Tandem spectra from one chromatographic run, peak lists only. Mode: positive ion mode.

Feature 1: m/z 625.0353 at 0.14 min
<mz>393.9703 455.9857 475.9930 477.9890 540.0056 558.0175 622.0290 623.0319</mz>
<intensity>0.02 0.02 0.03 0.04 0.12 0.04 1.00 0.18</intensity>

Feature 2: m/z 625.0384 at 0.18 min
<mz>393.9702 475.9937 477.9894 540.0056 558.0179 622.0287 623.0319</mz>
<intensity>0.02 0.02 0.04 0.11 0.04 1.00 0.18</intensity>

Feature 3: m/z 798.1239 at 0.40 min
<mz>160.0754 161.0784 177.1022 178.1055 622.0295 623.0317</mz>
<intensity>1.00 0.12 0.16 0.03 0.20 0.03</intensity>

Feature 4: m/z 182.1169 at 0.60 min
<mz>94.0428 105.0719 107.0491 122.0344 133.0652 137.0601 138.0630 180.0876</mz>
<intensity>0.09 0.20 0.05 0.33 0.14 1.00 0.06 0.06</intensity>

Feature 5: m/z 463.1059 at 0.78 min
<mz>120.0446 163.0396 167.0151 213.0233 228.0302 243.0475 244.0483</mz>
<intensity>0.06 0.20 0.05 0.05 0.08 1.00 0.05</intensity>

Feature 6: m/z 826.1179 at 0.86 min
<mz>146.0606 188.0705 189.0730 205.0963 622.0290 623.0331 624.0331</mz>
<intensity>0.02 0.25 0.03 0.14 1.00 0.17 0.02</intensity>

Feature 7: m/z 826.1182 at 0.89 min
<mz>146.0593 188.0705 189.0724 205.0968 622.0288 623.0333 624.0336</mz>
<intensity>0.02 0.27 0.03 0.13 1.00 0.18 0.02</intensity>

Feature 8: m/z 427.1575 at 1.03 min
<mz>98.9760 161.0112 201.0056 219.0152 237.0254 247.0947 273.0280 345.1797 381.0428 399.0626 427.1572</mz>
<intensity>0.07 0.06 0.08 0.12 0.16 0.05 0.14 0.06 0.07 0.08 1.00</intensity>

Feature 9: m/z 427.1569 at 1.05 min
<mz>98.9740 110.9744 116.9859 128.9838 142.9998 158.9943 161.0118 170.9943 189.0080 201.0056 203.0510 219.0179 237.0278 255.0187 273.0267 315.0142 333.0327 345.1832 399.0602 400.0574 427.1577</mz>
<intensity>0.11 0.07 0.07 0.09 0.06 0.07 0.09 0.07 0.06 0.20 0.07 0.45 0.50 0.14 0.25 0.06 0.07 0.06 0.22 0.05 1.00</intensity>

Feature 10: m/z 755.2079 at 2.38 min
<mz>397.0802 398.0847 399.0888 415.0869</mz>
<intensity>1.00 0.18 0.09 0.16</intensity>

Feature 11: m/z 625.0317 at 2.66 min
<mz>393.9704 475.9925 477.9885 540.0066 558.0160 622.0294 623.0319</mz>
<intensity>0.02 0.03 0.04 0.12 0.04 1.00 0.18</intensity>

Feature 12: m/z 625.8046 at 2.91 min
<mz>289.9425 331.9539 351.9587 393.9688 413.9753 415.9744 455.9904 475.9935 477.9882 478.9912 540.0052 541.0085 558.0199 559.0231 622.0288 623.0317 624.0333</mz>
<intensity>0.02 0.03 0.02 0.04 0.03 0.03 0.03 0.03 0.06 0.03 0.11 0.09 0.04 0.03 0.62 1.00 0.18</intensity>

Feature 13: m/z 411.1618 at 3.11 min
<mz>409.1839 411.1620</mz>
<intensity>0.12 1.00</intensity>

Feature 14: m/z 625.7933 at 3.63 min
<mz>145.0477 331.9536 393.9709 455.9838 457.2047 457.7073 458.2095 475.9905 477.9915 535.7609 536.2625 536.7632 537.2650 540.0059 541.0095 544.7644 545.2643 558.0179 559.0204 592.3848 610.3907 616.7894 617.2910 617.7921 622.0286 623.0319 624.0330 625.7936</mz>
<intensity>0.04 0.03 0.04 0.03 0.29 0.15 0.07 0.04 0.05 0.73 0.47 0.19 0.04 0.10 0.11 0.08 0.05 0.04 0.04 0.08 0.06 0.14 0.10 0.04 0.62 1.00 0.18 0.17</intensity>

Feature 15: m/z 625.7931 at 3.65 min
<mz>331.9538 393.9691 413.9754 455.9864 457.2050 457.7103 475.9939 477.9926 478.9926 535.7612 536.2639 536.7607 540.0049 541.0090 558.0156 559.0198 610.3919 616.7880 617.2899 622.0286 623.0325 624.0345 625.7979</mz>
<intensity>0.02 0.04 0.02 0.03 0.07 0.03 0.04 0.05 0.02 0.18 0.14 0.03 0.11 0.08 0.05 0.04 0.02 0.03 0.02 0.61 1.00 0.17 0.03</intensity>

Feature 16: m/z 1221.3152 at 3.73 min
<mz>147.0648 303.0493 304.0525 305.0546 465.1016 466.1062 611.1613</mz>
<intensity>0.02 1.00 0.15 0.02 0.17 0.03 0.03</intensity>

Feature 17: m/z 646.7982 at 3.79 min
<mz>135.0804 145.0504 149.0951 161.1325 255.2104 273.2210 412.3197 435.2758 443.3153 457.2058 457.7079 458.2077 512.2432 512.7429 518.2415 526.7565 527.2571 527.7579 542.2520 542.7543 547.7612 548.2635 550.2359 556.7656 557.2666 557.7694 574.3755 605.3686</mz>
<intensity>0.33 0.10 0.22 0.08 0.15 0.23 0.13 0.06 0.15 1.00 0.46 0.15 0.27 0.15 0.06 0.34 0.23 0.09 0.17 0.11 0.10 0.06 0.12 0.26 0.22 0.07 0.09 0.09</intensity>

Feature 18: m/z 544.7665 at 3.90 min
<mz>128.0700 131.0853 145.0512 161.1307 163.0399 165.0913 255.2152 273.2202 430.3307 431.3358 448.3392 457.2071 457.7090 458.2079 526.7564 527.2543 534.7491 535.7596 536.2635 536.3262 536.7611 537.2688 544.7689</mz>
<intensity>0.05 0.05 0.06 0.16 0.09 0.05 0.20 0.08 0.14 0.06 0.13 0.56 0.37 0.10 0.12 0.05 0.05 1.00 0.80 0.05 0.21 0.08 0.14</intensity>

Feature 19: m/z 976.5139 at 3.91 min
<mz>145.0467 163.0387 287.0565 435.2743 574.3756 575.3729 576.3807 592.3805 605.3712 634.3972 635.3900 754.4279 755.4282 814.4688 914.4695 916.4865 917.4507 917.5059 918.4974 974.4985 976.5134</mz>
<intensity>0.05 0.12 0.04 0.03 0.12 0.05 0.04 0.07 0.03 0.14 0.04 0.03 0.03 0.03 0.03 0.20 0.03 0.10 0.05 0.20 1.00</intensity>

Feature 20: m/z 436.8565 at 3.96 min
<mz>119.0485 123.0427 147.0434 153.0165 154.0217 219.0194 237.0286 253.1989 272.0643 273.0760 274.0800 275.0837 279.0383 332.6707 363.0577 381.0685 410.3064 423.0811</mz>
<intensity>0.02 0.03 0.16 0.36 0.03 0.03 0.06 0.03 0.02 1.00 0.16 0.04 0.03 0.02 0.04 0.05 0.02 0.07</intensity>

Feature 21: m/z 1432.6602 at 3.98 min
<mz>145.0492 163.0588 430.3283 472.3468 652.4096 1030.5138 1031.5216 1048.5352 1049.5344 1090.5535 1091.5555 1108.5560 1210.5919 1211.5844 1212.6080 1268.5928 1269.6064 1270.6084 1271.6085 1272.6125 1273.6149 1288.6227 1300.6274 1301.6296 1372.6489 1373.6300 1374.6581 1432.6578</mz>
<intensity>0.03 0.04 0.04 0.02 0.03 0.06 0.02 0.04 0.03 0.05 0.03 0.04 0.13 0.06 0.03 0.06 0.05 1.00 0.57 0.27 0.09 0.05 0.06 0.05 0.11 0.05 0.04 1.00</intensity>

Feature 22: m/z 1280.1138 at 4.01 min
<mz>1030.5205 1031.5255 1048.5339 1090.5454 1091.5466 1210.5876 1211.5902 1212.5946 1213.5959 1270.6083 1271.6124 1272.6136 1273.6168 1274.6221</mz>
<intensity>0.04 0.02 0.03 0.04 0.02 0.23 0.15 0.06 0.02 1.00 0.69 0.29 0.09 0.02</intensity>

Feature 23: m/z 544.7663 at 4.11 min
<mz>85.0294 97.0288 115.0391 127.0399 145.0499 161.1317 163.0595 255.2093 256.2133 273.2234 430.3310 431.3364 448.3409 457.2060 457.7068 458.2096 469.7416 512.2438 512.7438 526.7585 527.2498 527.7628 528.2630 535.7613 536.2630 536.7649 537.2650 544.7690</mz>
<intensity>0.02 0.02 0.02 0.03 0.06 0.10 0.03 0.09 0.02 0.04 0.10 0.04 0.07 0.55 0.27 0.08 0.02 0.03 0.03 0.02 0.03 0.09 0.04 1.00 0.61 0.21 0.04 0.07</intensity>

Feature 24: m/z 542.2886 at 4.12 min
<mz>85.0298 97.0289 145.0499 145.1025 147.1168 161.1328 163.0600 255.2101 273.2211 414.3336 430.3317 431.3335 435.2739 448.3430 449.3471 457.2057 457.7080 458.2043 470.2383 512.2386 526.7529 527.2491 527.7637 528.2573 535.7602 536.2642 536.7647 537.2665</mz>
<intensity>0.04 0.02 0.07 0.03 0.02 0.11 0.03 0.10 0.05 0.03 0.10 0.04 0.03 0.07 0.03 0.64 0.21 0.04 0.03 0.03 0.04 0.03 0.08 0.04 1.00 0.38 0.12 0.04</intensity>

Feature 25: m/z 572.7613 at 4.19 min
<mz>127.0387 133.0480 145.0500 161.1309 163.0589 170.0821 179.0703 196.0982 255.2113 273.2229 410.1579 435.2759 457.2055 457.7070 458.2104 512.2413 519.7503 533.7453 534.2455 534.7455 542.7499 543.2526 543.7563 556.3605 563.7556 564.2533 564.7612 572.7672</mz>
<intensity>0.04 0.05 0.09 0.08 0.06 0.04 0.10 0.04 0.13 0.06 0.09 0.04 0.78 0.43 0.12 0.04 0.04 0.12 0.12 0.06 1.00 0.57 0.20 0.15 0.09 0.07 0.04 0.10</intensity>

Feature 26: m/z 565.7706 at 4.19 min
<mz>121.0646 145.0484 161.1321 163.0585 255.2084 430.3314 457.2057 457.7060 458.2071 490.3516 491.3568 512.2430 512.7443 513.2513 518.2475 526.7556 527.2567 527.7592 528.2607 535.7615 536.2632 536.7634 537.2617 556.7678 557.2687 557.7615 565.7713</mz>
<intensity>0.05 0.04 0.05 0.02 0.05 0.06 0.43 0.22 0.05 0.06 0.03 0.12 0.08 0.03 0.03 0.38 0.27 0.11 0.03 1.00 0.65 0.21 0.04 0.08 0.05 0.03 0.27</intensity>

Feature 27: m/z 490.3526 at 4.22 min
<mz>121.0635 122.0998 145.0433 147.0403 147.1197 156.1014 159.1173 161.0962 161.1320 165.0904 178.1243 255.2090 256.2111 273.2210 274.2247 383.2931 384.2941 395.3033 401.3092 412.3220 413.3235 414.3336 430.3305 431.3363 432.3383 472.3428 473.3437 490.3564</mz>
<intensity>0.04 0.03 0.03 0.03 0.06 0.03 0.04 0.04 0.25 0.05 0.04 0.17 0.06 0.63 0.14 0.28 0.11 0.03 0.04 0.29 0.14 0.04 1.00 0.32 0.06 0.18 0.06 0.51</intensity>

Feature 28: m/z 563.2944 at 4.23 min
<mz>121.0644 121.1010 135.0808 145.0509 147.0782 161.1306 163.0609 255.2129 412.3199 430.3344 456.1960 457.2053 457.7089 458.2080 490.3518 491.3559 512.2393 512.7447 518.2455 526.7554 527.2575 527.7551 535.7613 536.2627 536.7675 545.3405 556.7645 557.2728</mz>
<intensity>0.06 0.02 0.03 0.06 0.03 0.08 0.03 0.05 0.04 0.06 0.03 0.47 0.15 0.05 0.03 0.03 0.10 0.03 0.06 0.52 0.18 0.07 1.00 0.34 0.10 0.02 0.10 0.03</intensity>

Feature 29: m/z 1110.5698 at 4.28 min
<mz>133.0475 145.0500 149.0950 163.0604 166.1204 255.2103 256.2131 273.2205 295.1037 325.1115 385.3111 414.3346 435.2788 474.3590 576.3901 577.3921 636.4125 637.4170 638.4224 1003.5139 1032.5385 1033.5404 1034.5416 1035.5438 1092.5596 1093.5618 1094.5648 1095.5728</mz>
<intensity>0.02 0.04 0.05 0.05 0.02 0.07 0.03 0.06 0.03 0.04 0.03 0.05 0.02 0.04 0.15 0.05 0.26 0.10 0.02 0.03 0.83 0.48 0.16 0.04 1.00 0.66 0.22 0.06</intensity>

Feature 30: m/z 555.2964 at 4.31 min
<mz>115.0393 127.0377 131.0853 133.0491 145.0491 147.1153 149.0954 161.1313 163.0609 163.1100 255.2107 273.2179 414.3354 415.3344 428.3521 435.2796 457.2050 457.7070 458.2067 461.7354 474.3572 513.2584 518.7605 519.2543 519.7521 527.7629 528.2656 528.7657</mz>
<intensity>0.05 0.08 0.04 0.05 0.11 0.04 0.11 0.10 0.03 0.04 0.15 0.05 0.12 0.04 0.03 0.04 0.45 0.14 0.05 0.03 0.17 0.03 0.13 0.13 0.04 1.00 0.40 0.09</intensity>

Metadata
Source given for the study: food metagenome
Instrument: maXis
Extract: ethanol
Material: tomato
Time: Day 3
Method: C18 reversed-phase UHPLC, maXis Impact, positive mode
Title: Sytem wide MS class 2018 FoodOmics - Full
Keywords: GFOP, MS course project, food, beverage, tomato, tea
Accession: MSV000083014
